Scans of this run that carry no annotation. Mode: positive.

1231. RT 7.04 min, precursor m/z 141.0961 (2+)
tall (over 50%): m/z 95.0610 / 96.0688
short (up to 15%): m/z 54.0347 / 68.0503 / 97.0767 / 123.0556

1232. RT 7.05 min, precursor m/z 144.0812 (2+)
tall (over 50%): m/z 98.0970
short (up to 15%): m/z 55.0551 / 56.0504 / 74.0244 / 81.0706

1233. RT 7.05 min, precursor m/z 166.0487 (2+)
tall (over 50%): m/z 120.0811
medium (15 to 50%): m/z 103.0547
short (up to 15%): m/z 79.0549 / 93.0704 / 131.0492

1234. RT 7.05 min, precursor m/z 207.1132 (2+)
tall (over 50%): m/z 120.0812
medium (15 to 50%): m/z 103.0547 / 166.0864
short (up to 15%): m/z 79.0551 / 91.0549 / 93.0704 / 131.0492 / 149.0600

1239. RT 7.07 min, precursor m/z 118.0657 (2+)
tall (over 50%): m/z 118.0655
medium (15 to 50%): m/z 72.0816 / 95.0499
short (up to 15%): m/z 51.0238 / 53.0394 / 58.9340 / 61.0116 / 67.8671 / 70.0658 / 70.6956 / 70.7626 / 73.7636 / 73.8023 / 73.8082 / 73.8899 / 76.9416 / 76.9732 / 77.0394 / 77.0489 / 77.1419 / 77.9406 / 80.4281 / 80.4684 / 80.5137 / 80.6072 / 80.6338 / 84.0989 / 88.1246 / 88.2901 / 91.0548 / 92.4216 / 96.2249 / 96.9875 / 105.0451 / 107.8764 / 125.7729

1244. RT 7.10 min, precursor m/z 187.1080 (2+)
tall (over 50%): m/z 116.0709 / 187.1078
medium (15 to 50%): m/z 70.0659
short (up to 15%): m/z 61.0293 / 76.8772 / 76.9173 / 76.9458 / 77.0402 / 80.3263 / 80.4996 / 82.0658 / 84.0444 / 84.1998 / 84.2057 / 86.3597 / 87.8958 / 88.0227 / 88.1661 / 95.0609 / 96.0688 / 96.2221 / 96.9818 / 106.0655 / 107.0609 / 107.8757 / 109.0761 / 115.0506 / 121.0765 / 123.0919 / 125.0715 / 133.0765 / 138.5629 / 151.0870 / 169.0619 / 169.0979 / 198.1000

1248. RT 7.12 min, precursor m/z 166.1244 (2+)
tall (over 50%): m/z 120.0811
medium (15 to 50%): m/z 103.0547
short (up to 15%): m/z 93.0704 / 131.0493

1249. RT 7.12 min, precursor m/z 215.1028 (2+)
tall (over 50%): m/z 215.1026
medium (15 to 50%): m/z 72.0816 / 179.0818 / 197.0923
short (up to 15%): m/z 55.0552 / 70.0295 / 70.0660 / 76.2822 / 77.9349 / 79.0548 / 80.0502 / 81.0341 / 83.0611 / 86.3567 / 94.0530 / 94.0655 / 107.0606 / 108.0688 / 111.0556 / 116.0710 / 122.0600 / 124.0630 / 124.0760 / 133.0764 / 137.0713 / 149.0714 / 150.0550 / 151.0866 / 153.0661 / 153.8345 / 159.0532 / 161.0710 / 167.0815 / 169.0976 / 180.0650 / 198.0769

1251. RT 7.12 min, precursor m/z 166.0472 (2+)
tall (over 50%): m/z 120.0811
short (up to 15%): m/z 93.0704 / 103.0547 / 131.0493

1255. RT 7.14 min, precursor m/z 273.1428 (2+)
tall (over 50%): m/z 273.1447
medium (15 to 50%): m/z 255.1338
short (up to 15%): m/z 61.0291 / 70.0659 / 80.0502 / 81.0455 / 94.0657 / 106.0660 / 107.0608 / 108.0688 / 109.0768 / 117.0577 / 118.0654 / 119.0608 / 120.0684 / 121.0764 / 132.0686 / 133.0761 / 134.0842 / 135.0917 / 144.0683 / 145.0761 / 147.0918 / 159.0924 / 163.0875 / 165.1024 / 177.1021 / 181.0967 / 189.1025 / 191.1174 / 195.1126 / 201.1031 / 207.1132 / 219.1129 / 237.1235 / 256.0817

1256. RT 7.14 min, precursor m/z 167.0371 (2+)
tall (over 50%): m/z 121.0846
medium (15 to 50%): m/z 104.0581
short (up to 15%): m/z 94.0737 / 103.0395 / 103.0549 / 120.0811 / 121.0321 / 132.0527 / 150.0641

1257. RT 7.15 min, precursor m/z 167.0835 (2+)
tall (over 50%): m/z 121.0846
medium (15 to 50%): m/z 104.0580
short (up to 15%): m/z 94.0738 / 103.0395 / 103.0548 / 120.0811 / 121.0323 / 132.0526

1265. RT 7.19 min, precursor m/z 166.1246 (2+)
tall (over 50%): m/z 120.0811
short (up to 15%): m/z 93.0704 / 103.0547 / 131.0492 / 149.0599

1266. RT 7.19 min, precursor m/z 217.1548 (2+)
tall (over 50%): m/z 84.0815 / 109.0764 / 154.1228 / 199.1078
medium (15 to 50%): m/z 171.1491 / 217.1548
short (up to 15%): m/z 56.0503 / 61.0292 / 70.0659 / 71.0501 / 74.0609 / 95.0609 / 96.0688 / 116.0709 / 121.0761 / 122.0842 / 129.1043 / 130.0864 / 135.0919 / 139.0866 / 147.1123 / 176.1137 / 181.0972

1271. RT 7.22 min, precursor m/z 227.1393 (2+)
tall (over 50%): m/z 227.1391
short (up to 15%): m/z 55.0188 / 67.0550 / 83.0500 / 83.1364 / 84.0815 / 92.0503 / 94.0656 / 95.0608 / 96.2161 / 108.0686 / 111.0445 / 111.0808 / 120.0683 / 121.0762 / 124.0633 / 135.0918 / 136.0997 / 137.0710 / 137.1076 / 149.1074 / 153.1275 / 163.1116 / 165.0659 / 165.1024 / 166.1099 / 181.1187 / 181.1366 / 191.0815 / 191.1069 / 209.0921

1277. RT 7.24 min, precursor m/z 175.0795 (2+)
tall (over 50%): m/z 157.0692 / 175.0795
medium (15 to 50%): m/z 83.0691 / 84.0452 / 85.0484 / 128.1011 / 129.0745
short (up to 15%): m/z 58.0660 / 72.0814 / 82.0657 / 86.0065 / 104.0710 / 110.0782 / 111.0640 / 128.0709 / 132.0115 / 139.0755

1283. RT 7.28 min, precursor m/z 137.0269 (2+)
tall (over 50%): m/z 55.0187 / 73.0292 / 110.0353 / 119.0165 / 119.0355
medium (15 to 50%): m/z 65.0064 / 94.0406
short (up to 15%): m/z 55.0300 / 82.0406

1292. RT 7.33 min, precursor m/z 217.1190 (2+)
tall (over 50%): m/z 84.0815 / 154.1228
short (up to 15%): m/z 56.0504 / 71.0500 / 109.0764 / 129.1023 / 130.0864 / 147.1129 / 171.1493 / 199.1076 / 217.1207

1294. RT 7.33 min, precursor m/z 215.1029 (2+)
tall (over 50%): m/z 215.1024
medium (15 to 50%): m/z 70.0659 / 72.0815 / 116.0710 / 179.0818 / 197.0923 / 198.0762
short (up to 15%): m/z 55.0550 / 70.0295 / 79.0552 / 80.0503 / 81.0342 / 82.0293 / 82.0654 / 84.0448 / 86.0606 / 87.1883 / 96.2148 / 107.0605 / 107.8698 / 123.0556 / 124.0757 / 125.0350 / 133.0761 / 135.0558 / 137.0712 / 149.0708 / 150.0554 / 151.0861 / 161.0708 / 162.0555 / 167.0814 / 170.0804 / 180.0656 / 184.4679 / 217.3699

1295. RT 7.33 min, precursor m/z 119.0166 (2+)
tall (over 50%): m/z 55.0187
medium (15 to 50%): m/z 119.0164

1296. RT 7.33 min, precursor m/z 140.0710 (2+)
tall (over 50%): m/z 140.0707
medium (15 to 50%): m/z 96.0449
short (up to 15%): m/z 68.0503 / 73.6320

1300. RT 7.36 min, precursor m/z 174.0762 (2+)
tall (over 50%): m/z 156.0656 / 174.0762
medium (15 to 50%): m/z 82.0658 / 84.0451 / 128.0708
short (up to 15%): m/z 56.0504 / 60.0453 / 110.0605 / 156.1009

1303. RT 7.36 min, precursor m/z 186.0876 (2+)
tall (over 50%): m/z 186.0877
medium (15 to 50%): m/z 114.0665 / 128.0708 / 150.0550 / 168.0641
short (up to 15%): m/z 53.0395 / 55.0553 / 67.0551 / 72.0815 / 82.0658 / 83.8253 / 84.0814 / 87.0561 / 87.2353 / 94.0658 / 96.0450 / 96.2184 / 98.0607 / 100.3537 / 109.0529 / 115.0508 / 121.7760 / 122.0604 / 126.0560 / 126.0667 / 138.0551 / 138.5591 / 140.0709 / 140.0825 / 140.1074 / 144.0661 / 144.9489 / 158.0932 / 168.0780 / 176.6689

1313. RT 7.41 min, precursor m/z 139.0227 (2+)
tall (over 50%): m/z 81.0454 / 92.1109
medium (15 to 50%): m/z 55.0187 / 67.0022 / 73.0291 / 121.0122 / 122.0717 / 139.0219
short (up to 15%): m/z 54.0348 / 54.1229 / 56.9658 / 76.8518 / 76.8563 / 76.8733 / 76.9116 / 77.0238 / 77.0492 / 77.9357 / 79.0548 / 80.3038 / 80.3133 / 80.3374 / 83.9940 / 83.9987 / 84.0183 / 86.3579 / 87.9645 / 87.9700 / 87.9927 / 92.1804 / 93.0704 / 96.7525 / 107.8712 / 132.4874 / 154.5281 / 156.5639

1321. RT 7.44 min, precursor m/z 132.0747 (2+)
tall (over 50%): m/z 86.0971
medium (15 to 50%): m/z 58.0660
short (up to 15%): m/z 59.0738

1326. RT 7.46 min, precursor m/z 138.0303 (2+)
tall (over 50%): m/z 55.0188 / 56.0221 / 73.0293 / 74.0325 / 120.0200
medium (15 to 50%): m/z 64.0190 / 65.0065 / 80.2098 / 83.9063 / 96.0451 / 110.0606 / 156.0289
short (up to 15%): m/z 53.1272 / 54.1861 / 54.7161 / 55.7252 / 58.9307 / 65.6794 / 73.5264 / 76.6732 / 76.6889 / 76.7704 / 77.3311 / 77.9372 / 80.2385 / 83.8958 / 86.3540 / 91.1078 / 92.0852 / 92.0913 / 101.5212 / 121.7734 / 125.8145 / 149.5480

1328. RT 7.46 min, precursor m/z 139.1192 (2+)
tall (over 50%): m/z 92.1108
medium (15 to 50%): m/z 55.0187 / 81.0455 / 122.0713
short (up to 15%): m/z 67.0021 / 73.0293 / 121.0123 / 139.1181

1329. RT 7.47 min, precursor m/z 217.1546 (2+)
tall (over 50%): m/z 84.0815 / 154.1228
medium (15 to 50%): m/z 217.1549
short (up to 15%): m/z 56.0503 / 71.0500 / 129.1024 / 130.0864 / 144.0810 / 147.1130 / 171.1493

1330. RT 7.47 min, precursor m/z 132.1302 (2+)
tall (over 50%): m/z 86.0971
medium (15 to 50%): m/z 58.0660
short (up to 15%): m/z 59.0738

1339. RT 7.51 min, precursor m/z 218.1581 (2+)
tall (over 50%): m/z 84.0815 / 85.0847 / 155.1262 / 218.1582
medium (15 to 50%): m/z 154.1227
short (up to 15%): m/z 71.0501 / 130.0867 / 131.0902 / 145.0847 / 147.1131 / 148.1169 / 172.1527 / 200.0922

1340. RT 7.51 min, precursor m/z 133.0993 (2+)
tall (over 50%): m/z 87.1003
medium (15 to 50%): m/z 86.0971
short (up to 15%): m/z 58.0660 / 59.0692 / 59.0737 / 60.0772

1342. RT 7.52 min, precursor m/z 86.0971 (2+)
tall (over 50%): m/z 86.0971
short (up to 15%): m/z 50.4855 / 55.4590 / 61.4924 / 64.5482 / 69.0706 / 72.4177 / 73.0471 / 73.0510 / 73.0686 / 76.2613 / 76.2752 / 76.2803 / 76.3252 / 79.6836 / 79.6881 / 79.7563 / 83.2135 / 83.3462 / 83.3512 / 83.3674 / 83.3730 / 83.4244 / 83.6142 / 91.4722 / 91.4962 / 92.7127 / 95.9885 / 96.0630 / 100.9530 / 101.4415 / 101.8958

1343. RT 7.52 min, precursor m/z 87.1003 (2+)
tall (over 50%): m/z 87.1003
short (up to 15%): m/z 52.7642 / 54.1212 / 58.9308 / 60.3932 / 61.8670 / 65.1576 / 67.7442 / 70.5102 / 70.5318 / 70.6840 / 70.6886 / 70.6944 / 70.7035 / 73.5167 / 73.6690 / 73.7462 / 76.7691 / 76.7939 / 76.8146 / 76.9661 / 76.9883 / 80.2426 / 83.9287 / 83.9972 / 84.0171 / 84.1252 / 92.1062 / 92.3030 / 96.2145

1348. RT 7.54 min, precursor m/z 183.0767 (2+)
tall (over 50%): m/z 165.0661
medium (15 to 50%): m/z 137.0710 / 183.0762
short (up to 15%): m/z 80.0502 / 92.0501 / 119.0609 / 122.0606 / 140.0708

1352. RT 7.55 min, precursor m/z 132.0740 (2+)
tall (over 50%): m/z 86.0971
medium (15 to 50%): m/z 58.0660
short (up to 15%): m/z 59.0738

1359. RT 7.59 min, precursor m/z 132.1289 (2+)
tall (over 50%): m/z 86.0971
medium (15 to 50%): m/z 58.0660
short (up to 15%): m/z 59.0738

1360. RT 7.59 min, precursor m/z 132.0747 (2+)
tall (over 50%): m/z 86.0971
medium (15 to 50%): m/z 58.0660
short (up to 15%): m/z 59.0738

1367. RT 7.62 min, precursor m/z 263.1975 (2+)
tall (over 50%): m/z 132.1022
short (up to 15%): m/z 58.0661 / 59.0739 / 86.0972 / 263.1968

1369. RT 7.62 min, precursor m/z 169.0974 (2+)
tall (over 50%): m/z 152.0708
medium (15 to 50%): m/z 134.0603 / 169.0971
short (up to 15%): m/z 96.0451 / 97.0482 / 124.0757

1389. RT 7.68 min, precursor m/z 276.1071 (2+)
tall (over 50%): m/z 138.0551
medium (15 to 50%): m/z 96.0450 / 126.0552 / 144.0657 / 168.0657 / 186.0763 / 276.1080
short (up to 15%): m/z 53.0395 / 56.0503 / 68.0505 / 69.0344 / 70.0658 / 80.0501 / 81.0341 / 84.0451 / 97.0289 / 98.0606 / 109.0289

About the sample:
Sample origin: Homo sapiens
MS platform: Thermo Q Exactive HF hybrid Orbitrap
Preparation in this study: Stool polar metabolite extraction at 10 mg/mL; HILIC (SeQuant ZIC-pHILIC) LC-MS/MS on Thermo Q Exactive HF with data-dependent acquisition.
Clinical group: not peanut allergic (tolerant)
Material: feces
Run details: allergic infant: Tolerant 8 yrs; chromatography: HILIC; SeQuant ZIC-pHILIC (150 x 2.1 mm,5um)
Data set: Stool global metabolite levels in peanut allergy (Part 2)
